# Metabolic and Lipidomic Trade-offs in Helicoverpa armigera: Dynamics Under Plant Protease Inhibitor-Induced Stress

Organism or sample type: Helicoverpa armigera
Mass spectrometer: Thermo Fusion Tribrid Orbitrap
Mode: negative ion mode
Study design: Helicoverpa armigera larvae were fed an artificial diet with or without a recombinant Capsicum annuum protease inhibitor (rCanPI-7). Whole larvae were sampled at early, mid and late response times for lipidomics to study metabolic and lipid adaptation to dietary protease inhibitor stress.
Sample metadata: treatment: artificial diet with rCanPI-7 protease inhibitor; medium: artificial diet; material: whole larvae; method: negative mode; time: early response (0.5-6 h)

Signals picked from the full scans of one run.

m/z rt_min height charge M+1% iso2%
567.5014 10.90 1.3e4 - - -
889.7171 10.90 1.3e4 - - -
720.1986 10.90 1.3e4 - - -
582.5107 10.90 1.1e4 - - -
784.5524 10.93 5.4e4 1 42 -
737.5415 10.93 2.9e4 - - -
798.4705 10.93 2.6e4 - - -
698.5169 10.93 2.3e4 1 54 -
714.4444 10.93 2.3e4 - - -
774.5741 10.93 2.1e4 - - -
715.4519 10.93 1.8e4 - - -
622.5069 10.93 1.1e4 1 47 -
642.4986 10.93 9.2e3 - - -
740.4457 10.96 3.1e4 - - -
714.4335 10.96 2.8e4 - - -
749.5344 10.96 2.8e4 - - -
714.5804 10.96 2.5e4 - - -
747.6036 10.96 2.5e4 - - -
473.2837 10.96 2.1e4 - - -
884.5452 10.96 1.3e4 - - -
792.5158 10.96 1.1e4 - - -
866.4597 10.96 1.0e4 - - -
714.4631 10.99 8.9e4 1 39 24
875.5685 10.99 5.3e4 1 54 -
812.5461 10.99 3.2e4 1 40 -
798.4879 10.99 3.0e4 1 51 -
840.5778 10.99 2.8e4 1 64 -
944.4889 10.99 1.9e4 - - -
870.4866 10.99 1.6e4 - - -
810.5688 10.99 1.1e4 - - -
824.4874 11.02 3.6e4 1 45 -
844.5318 11.02 3.2e4 1 53 -
731.5263 11.02 1.4e4 - - -
461.4016 11.02 1.2e4 - - -
857.5643 11.05 4.0e4 1 51 -
750.5450 11.05 2.9e4 1 52 -
734.6030 11.05 1.0e4 - - -
802.5098 11.08 8.8e4 1 44 -
837.5508 11.08 8.0e4 1 42 14
200.6411 11.08 5.8e4 - - -
740.5909 11.08 3.4e4 - - -
847.5698 11.08 2.6e4 - - -
200.8901 11.08 2.4e4 - - -
734.5826 11.08 2.2e4 - - -
397.3699 11.11 3.4e4 - - -
200.6441 11.11 2.3e4 2 26 -
603.4656 11.11 2.0e4 1 28 -
200.7668 11.11 1.9e4 - - -
200.8931 11.11 1.1e4 - - -
1181.7068 11.14 2.7e4 1 93 -
828.5224 11.17 8.0e4 1 56 -
639.4327 11.17 6.8e4 1 37 -
203.8554 11.17 4.2e4 - - -
203.9768 11.17 2.0e4 - - -
203.9828 11.17 1.9e4 - - -
828.4855 11.17 1.7e4 1 71 -
552.5022 11.17 1.7e4 1 38 -
534.4906 11.17 1.2e4 - - -
774.5320 11.17 1.0e4 - - -
207.1450 11.20 6.8e4 - - -
673.4843 11.20 3.2e4 1 64 -
829.5047 11.20 2.8e4 - - -
207.3939 11.20 2.8e4 - - -
710.5140 11.20 2.5e4 1 50 -
207.1481 11.20 2.2e4 - - -
570.4684 11.20 1.5e4 1 44 -
207.3970 11.20 1.3e4 - - -
822.5569 11.20 1.3e4 - - -
807.5778 11.20 1.2e4 - - -
858.5881 11.20 9.7e3 - - -
603.5006 11.20 9.6e3 - - -
770.5812 11.23 7.3e4 1 46 -
802.6232 11.23 5.4e4 - - -
717.5800 11.23 3.3e4 1 45 -
713.5169 11.23 3.2e4 - - -
207.2708 11.23 2.8e4 - - -
623.4908 11.23 1.6e4 1 38 -
900.5794 11.23 1.1e4 - - -
398.3731 11.23 9.6e3 - - -
750.5878 11.26 7.5e4 1 29 -
828.6414 11.26 5.3e4 1 32 -
829.6373 11.26 2.3e4 - - -
828.6688 11.26 2.3e4 - - -
934.6524 11.26 2.1e4 1 48 -
912.5397 11.26 2.1e4 1 44 -
828.6811 11.26 1.8e4 - - -
716.5462 11.26 1.5e4 - - -
893.5606 11.26 1.3e4 - - -
582.5206 11.26 1.2e4 - - -
830.5422 11.29 4.1e4 - - -
889.5847 11.32 5.2e4 1 54 -
845.5690 11.32 3.6e4 1 42 -
828.6546 11.32 3.3e4 1 51 -
835.7098 11.32 2.1e4 1 55 -
753.5154 11.32 1.9e4 1 47 -
606.5115 11.32 1.9e4 1 45 -
822.5313 11.32 1.6e4 - - -
958.5398 11.32 1.5e4 - - -
672.5001 11.32 1.2e4 - - -
809.3585 11.32 1.2e4 - - -
